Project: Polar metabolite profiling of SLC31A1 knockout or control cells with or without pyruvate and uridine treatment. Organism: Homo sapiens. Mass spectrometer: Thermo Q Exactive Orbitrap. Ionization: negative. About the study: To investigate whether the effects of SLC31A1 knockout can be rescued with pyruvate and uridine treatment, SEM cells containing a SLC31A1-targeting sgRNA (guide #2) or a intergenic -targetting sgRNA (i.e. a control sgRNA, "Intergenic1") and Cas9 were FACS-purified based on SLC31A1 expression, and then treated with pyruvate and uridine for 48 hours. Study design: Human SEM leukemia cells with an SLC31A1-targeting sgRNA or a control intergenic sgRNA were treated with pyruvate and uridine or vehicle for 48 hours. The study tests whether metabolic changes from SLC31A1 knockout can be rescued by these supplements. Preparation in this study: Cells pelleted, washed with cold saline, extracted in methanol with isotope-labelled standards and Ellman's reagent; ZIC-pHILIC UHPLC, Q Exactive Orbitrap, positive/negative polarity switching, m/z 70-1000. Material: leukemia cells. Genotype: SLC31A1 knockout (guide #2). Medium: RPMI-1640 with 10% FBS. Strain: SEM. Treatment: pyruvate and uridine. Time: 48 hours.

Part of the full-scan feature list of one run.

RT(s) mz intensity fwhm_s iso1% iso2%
520 109.041 2.1e5 9 - -
520 206.031 2.0e5 34 - -
520 153.019 1.8e5 28 - -
520 130.999 1.6e5 7 - -
520 96.977 1.5e5 15 - -
520 331.049 1.5e5 9 - -
520 389.034 1.3e5 4 - -
520 145.051 1.3e5 10 - -
520 665.123 1.1e5 12 - -
520 371.084 1.1e5 6 - -
520 495.078 8.6e4 15 - -
520 433.132 8.1e4 13 - -
520 290.100 7.6e4 3 - -
521 319.048 7.0e5 6 - -
521 348.063 6.7e5 6 - -
521 347.043 5.1e5 7 - -
522 375.038 1.3e6 14 - -
522 218.031 4.7e5 42 - -
522 102.020 3.7e5 43 - -
522 98.025 2.3e5 33 - -
522 619.100 2.2e5 12 27 -
522 278.999 1.8e5 6 - -
522 523.073 1.5e5 4 - -
522 361.022 1.4e5 6 - -
522 322.050 1.3e5 4 - -
522 251.077 1.2e5 4 - -
522 428.097 1.0e5 10 - -
522 248.049 1.0e5 16 - -
522 381.049 9.5e4 9 - -
522 283.046 8.1e4 6 - -
523 340.061 4.9e5 12 - -
523 432.128 4.7e5 10 - -
523 421.061 4.4e5 7 20 -
523 125.007 2.2e5 10 - -
523 391.053 1.7e5 6 - -
523 354.996 1.5e5 9 - -
523 471.098 1.5e5 4 - -
523 534.957 1.5e5 4 - -
523 382.063 1.5e5 7 - -
523 330.051 1.4e5 4 - -
523 366.971 1.3e5 4 - -
524 322.022 4.7e5 18 - -
524 365.037 3.7e5 14 - -
524 608.161 3.5e5 15 19 -
524 557.143 7.7e4 12 - -
525 255.233 6.1e5 583 - -
525 301.043 4.9e5 12 - -
525 449.075 4.4e5 10 - -
525 429.049 2.3e5 7 - -
525 390.075 1.7e5 4 - -
526 75.009 1.1e6 46 - -
526 271.004 5.3e5 6 - -
526 226.018 3.8e5 4 - -
526 405.068 3.1e5 13 - -
526 489.068 2.7e5 12 - -
526 413.094 2.4e5 4 - -
528 350.050 4.3e5 4 - -
528 507.079 2.7e5 4 - -
528 550.063 2.2e5 4 - -
529 264.072 5.0e5 9 - -
529 226.996 3.6e5 4 - -
529 393.014 2.8e5 15 - -
529 288.043 2.3e5 7 - -
531 155.000 8.4e5 10 - -
531 347.060 7.8e5 16 - -
531 471.071 7.4e5 9 11 -
531 332.076 6.7e5 44 - -
531 72.993 5.5e5 25 - -
531 121.029 5.2e5 6 - -
531 170.009 5.2e5 7 - -
531 302.035 3.9e5 7 - -
531 229.977 3.8e5 12 - -
531 136.033 3.8e5 6 - -
531 274.057 3.2e5 4 - -
531 389.072 2.7e5 4 - -
532 440.106 9.5e4 16 - -
532 73.029 8.9e5 10 - -
532 95.014 4.4e5 24 - -
532 350.049 3.7e5 7 - -
532 467.107 3.0e5 12 - -
532 411.078 2.8e5 4 - -
533 571.000 2.8e5 9 24 -
533 335.044 2.6e5 6 - -
533 363.037 1.3e5 6 - -
534 157.014 7.3e5 27 - -
534 106.996 5.4e5 51 - -
534 375.003 5.4e5 24 - -
534 138.002 3.6e5 9 - -
534 456.087 3.1e5 24 - -
534 234.992 2.9e5 4 - -
534 354.065 2.5e5 7 - -
535 693.125 1.3e5 10 20 -
535 544.069 1.2e5 16 - -
535 80.965 1.2e6 128 - -
535 231.062 3.3e5 4 - -
535 678.140 2.0e5 9 - -
537 166.044 5.8e5 12 - -
537 226.018 3.3e5 6 - -
537 91.022 2.3e5 10 - -
538 83.014 1.1e6 30 - -
538 131.035 1.1e6 28 - -
538 339.960 4.8e5 16 - -
538 389.013 4.6e5 24 - -
538 139.004 4.5e5 36 - -
538 310.078 2.6e5 4 - -
540 231.051 3.2e5 6 - -
540 366.069 3.2e5 6 - -
540 363.057 2.8e5 4 - -
540 395.084 2.7e5 12 - -
540 535.075 2.6e5 4 - -
540 361.077 2.1e5 4 - -
541 838.142 1.3e6 10 39 -
541 253.002 5.8e5 21 - -
541 423.078 5.6e5 15 - -
541 371.084 4.0e5 7 - -
541 507.079 3.8e5 20 - -
541 117.008 3.3e5 12 - -
541 291.072 3.1e5 14 - -
541 549.058 2.3e5 24 - -
541 515.089 1.9e5 4 - -
542 175.008 1.4e6 12 - -
542 334.076 5.2e5 68 - -
542 662.104 4.9e5 12 - -
542 301.057 4.2e5 12 - -
544 182.010 1.3e6 18 - -
544 155.000 9.8e5 16 - -
544 379.089 7.0e5 13 - -
544 261.073 5.1e5 7 - -
544 379.069 4.2e5 7 7 -
544 441.089 3.8e5 17 - -
544 291.036 3.7e5 13 - -
544 319.080 3.4e5 4 - -
544 540.053 2.7e5 12 - -
544 278.999 2.2e5 4 - -
544 279.073 1.9e5 4 - -
544 506.085 1.7e5 10 - -
544 508.084 1.5e5 4 - -
545 327.048 3.2e5 17 - -
545 309.019 1.1e6 13 21 -
545 573.032 9.8e5 15 24 10
545 345.058 9.1e5 16 - -
545 396.999 8.0e5 12 - -
545 229.977 7.9e5 9 3 -
545 272.089 5.8e5 66 - -
545 113.036 4.5e5 12 - -
545 337.078 2.6e5 12 13 -
545 248.050 2.2e5 20 - -
545 389.034 1.9e5 18 - -
545 266.060 1.8e5 14 11 -
545 74.025 1.8e5 6 - -
545 663.107 1.7e5 12 - -
545 365.074 1.5e5 4 - -
545 429.049 1.4e5 4 - -
545 537.111 1.1e5 4 - -
547 378.075 7.1e4 15 - -
547 175.044 8.6e5 6 - -
547 122.025 4.8e5 94 - -
547 130.015 3.1e5 31 - -
547 223.046 2.8e5 6 - -
547 381.068 2.4e5 10 16 -
547 353.009 2.3e5 4 - -
547 408.060 2.2e5 18 - -
547 366.971 1.7e5 4 - -
547 589.102 1.2e5 4 - -
548 398.003 1.3e5 13 - -
548 188.056 6.5e5 9 - -
548 88.040 4.6e5 15 - -
548 170.010 3.4e5 27 - -
548 287.041 3.3e5 14 - -
548 133.014 3.1e5 24 - -
548 262.018 1.9e5 4 - -
548 383.047 1.4e5 4 - -
548 255.063 1.4e5 10 - -
548 290.991 1.3e5 4 - -
548 299.041 1.1e5 4 - -
550 161.009 6.9e5 71 - -
550 219.051 4.7e5 15 - -
550 174.999 4.2e5 6 - -
550 165.067 3.3e5 13 - -
550 116.035 2.1e5 10 - -
550 407.064 1.6e5 4 - -
550 279.072 1.4e5 7 - -
550 408.116 1.4e5 4 - -
550 329.052 1.1e5 9 - -
550 497.077 1.1e5 3 - -
550 237.092 9.6e4 3 - -
550 313.078 8.8e4 3 - -
551 197.007 4.2e5 21 - -
551 235.046 4.2e5 22 - -
551 178.992 3.4e5 85 - -
551 181.992 3.3e5 49 - -
551 449.075 3.1e5 12 - -
551 392.052 2.6e5 15 - -
551 458.040 2.1e5 19 - -
551 246.023 1.6e5 9 - -
551 451.073 1.4e5 21 - -
551 382.965 1.3e5 4 - -
551 275.014 1.2e5 7 - -
551 241.036 1.0e5 4 - -
551 447.060 9.4e4 4 - -
551 426.097 9.3e4 10 - -
551 276.045 9.3e4 4 - -
551 257.030 9.0e4 6 - -
551 399.079 8.7e4 4 - -
553 257.982 1.4e6 3 - -
553 335.043 1.2e6 4 - -
553 347.043 9.0e5 3 - -
553 349.060 8.2e5 3 9 -
553 364.992 7.0e5 3 22 -
553 571.000 5.5e5 6 26 -
553 363.038 4.5e5 5 - -
553 365.055 3.7e5 4 - -
553 334.048 3.2e5 6 - -
553 319.049 2.9e5 4 - -
553 381.049 2.8e5 4 - -
553 259.987 2.1e5 6 - -
553 493.064 1.9e5 6 - -
553 468.101 1.3e5 18 - -
553 318.050 1.1e5 6 - -
553 364.059 1.1e5 6 - -
553 276.988 1.1e5 6 - -
553 260.993 9.9e4 6 - -
553 229.987 9.3e4 4 - -
553 274.001 8.6e4 6 - -
553 551.068 8.5e4 4 - -
553 373.079 7.7e4 9 - -
553 461.075 1.2e6 36 26 -
553 278.060 1.0e6 35 - -
553 393.048 9.8e5 15 18 -
553 201.021 5.7e5 24 - -
553 295.068 4.7e5 23 - -
553 259.046 4.7e5 6 - -
553 221.030 4.6e5 12 - -
553 139.023 4.0e5 87 - -
553 361.023 3.9e5 15 - -
553 138.002 3.7e5 42 - -
553 279.939 3.4e5 13 - -
553 187.025 3.0e5 21 - -
553 153.019 2.9e5 27 - -
553 141.019 2.9e5 21 - -
553 333.068 2.7e5 30 - -
553 460.079 2.6e5 39 - -
553 278.999 2.5e5 23 - -
553 317.033 2.1e5 9 - -
553 123.009 2.1e5 31 - -
553 381.105 1.9e5 6 - -
553 505.064 1.8e5 15 - -
553 302.052 1.8e5 13 - -
553 174.733 1.7e5 13 - -
553 433.062 1.7e5 14 11 -
553 281.052 1.6e5 7 - -
553 437.021 1.3e5 19 - -
553 315.036 1.3e5 6 - -
553 280.983 1.2e5 4 - -
553 571.054 1.1e5 4 - -
553 479.086 1.1e5 9 - -
553 263.089 1.1e5 4 - -
553 262.056 1.1e5 9 - -
553 231.015 9.3e4 3 - -
553 243.063 8.1e4 7 - -
553 382.986 8.1e4 6 - -
554 331.032 2.2e5 13 - -
554 521.058 1.0e5 6 - -
554 123.999 1.3e6 37 - -
554 175.048 6.6e5 12 - -
554 292.068 4.9e5 17 - -
554 251.041 4.6e5 20 16 -
554 254.991 4.5e5 8 - -
554 349.079 1.8e5 13 - -
554 682.133 1.6e5 15 - -
554 232.946 1.6e5 6 - -
554 315.012 1.6e5 4 - -
554 593.118 1.3e5 25 - -
554 288.044 1.1e5 6 - -
554 380.093 1.1e5 21 - -
554 291.008 1.0e5 4 - -
554 236.049 1.0e5 4 - -
554 327.034 1.0e5 12 - -
554 244.046 9.8e4 4 - -
554 575.109 9.4e4 24 - -
554 471.102 8.8e4 15 - -
554 406.070 8.6e4 21 - -
554 544.070 7.4e4 3 - -
556 278.947 2.7e5 12 - -
556 137.024 2.0e5 36 - -
556 321.082 2.0e5 34 - -
556 279.061 1.8e5 29 - -
556 350.976 1.3e5 7 - -
556 319.068 1.2e5 4 - -
556 481.084 1.2e5 15 - -
556 360.026 9.4e4 12 - -
556 465.070 9.3e4 4 - -
556 273.092 8.2e4 12 - -
556 337.998 7.8e4 12 - -
556 332.035 7.2e4 7 - -
557 499.095 1.1e5 16 - -
557 293.052 5.0e5 27 15 -
557 337.042 4.8e5 16 - -
557 405.068 3.7e5 22 - -
557 425.094 3.5e5 36 - -
557 489.069 3.4e5 14 - -
557 319.080 2.6e5 9 - -
557 96.009 2.1e5 31 - -
557 121.041 1.4e5 9 - -
557 345.083 1.4e5 16 - -
557 246.034 1.3e5 4 - -
557 285.025 1.3e5 10 - -
557 146.025 1.3e5 6 - -
557 424.082 1.2e5 4 - -
557 387.067 1.1e5 15 - -
557 256.046 9.1e4 6 - -
557 428.953 8.9e4 22 - -
557 410.028 8.3e4 7 - -
557 497.078 7.4e4 13 - -
557 421.101 7.2e4 4 - -
558 467.106 1.8e5 22 - -
559 369.057 3.3e5 27 - -
559 199.025 3.2e5 18 - -
559 93.035 1.8e5 37 - -
559 290.991 1.1e5 4 - -
559 253.056 1.1e5 7 - -
559 259.985 1.0e5 3 - -
559 232.946 9.8e4 4 - -
559 238.979 9.8e4 4 - -
559 227.202 9.7e4 6 - -
559 409.010 8.5e4 6 - -
559 284.268 8.4e4 4 - -
559 447.059 8.4e4 7 - -
559 252.044 7.4e4 3 - -
559 281.249 7.4e4 4 - -
560 363.058 2.9e5 15 - -
560 426.956 1.4e6 19 17 -
560 102.056 6.1e5 6 - -
560 309.047 3.8e5 13 - -
560 324.066 3.4e5 29 27 -
560 86.001 3.1e5 7 - -
560 183.971 2.8e5 19 - -
560 377.073 2.1e5 23 - -
560 189.041 2.1e5 13 - -
560 451.091 2.1e5 6 - -
560 289.057 2.0e5 26 - -
560 233.030 1.6e5 11 - -
560 232.046 1.4e5 9 - -
560 142.015 1.4e5 28 - -
560 322.078 1.2e5 15 - -
560 465.091 1.1e5 6 - -
560 515.089 1.1e5 12 - -
560 417.067 9.5e4 25 - -
560 407.044 9.0e4 4 - -
560 294.084 8.7e4 13 - -
560 248.077 7.9e4 4 - -
560 490.073 7.7e4 9 - -
560 383.977 7.5e4 4 - -
560 362.110 7.3e4 24 - -
560 536.030 7.2e4 4 - -
562 74.025 1.0e6 16 - -
562 129.039 4.3e5 15 - -
562 175.010 3.0e5 10 - -
562 349.042 2.7e5 15 - -
562 265.020 2.4e5 9 - -
562 229.036 2.4e5 17 - -
562 201.982 2.0e5 12 - -
562 108.042 1.2e5 15 - -
562 355.052 1.1e5 6 - -
562 322.981 9.7e4 83 - -
562 565.108 8.9e4 4 - -
562 348.046 8.7e4 3 - -
562 237.062 8.2e4 4 - -
562 520.078 8.0e4 4 - -
563 104.035 9.9e5 12 - -
563 152.060 9.2e5 12 - -
563 273.025 2.3e5 10 - -
563 147.043 2.1e5 12 - -
563 262.065 9.3e4 8 - -
563 273.074 7.6e4 27 - -
563 531.099 7.2e4 4 - -
565 174.964 1.0e6 6 - -
565 168.028 3.0e5 10 - -
565 390.081 2.8e5 8 - -
565 160.025 2.4e5 21 - -
565 126.020 2.2e5 55 - -
565 183.030 2.1e5 21 - -
565 344.061 2.0e5 12 - -
565 110.991 1.5e5 10 - -
565 134.025 1.3e5 7 - -
565 129.056 1.1e5 6 - -
565 375.057 9.2e4 6 - -
566 155.993 1.0e6 31 - -
566 71.014 7.0e5 10 - -
566 130.051 5.1e5 16 - -
566 227.961 2.8e5 17 - -
566 171.030 2.5e5 9 - -
566 118.030 2.2e5 15 - -
566 175.049 2.2e5 7 - -
566 145.999 2.0e5 6 - -
566 350.074 1.9e5 5 - -
566 166.015 1.9e5 87 - -
566 535.027 1.8e5 24 - -
566 185.987 1.8e5 21 - -
566 276.073 1.5e5 17 - -
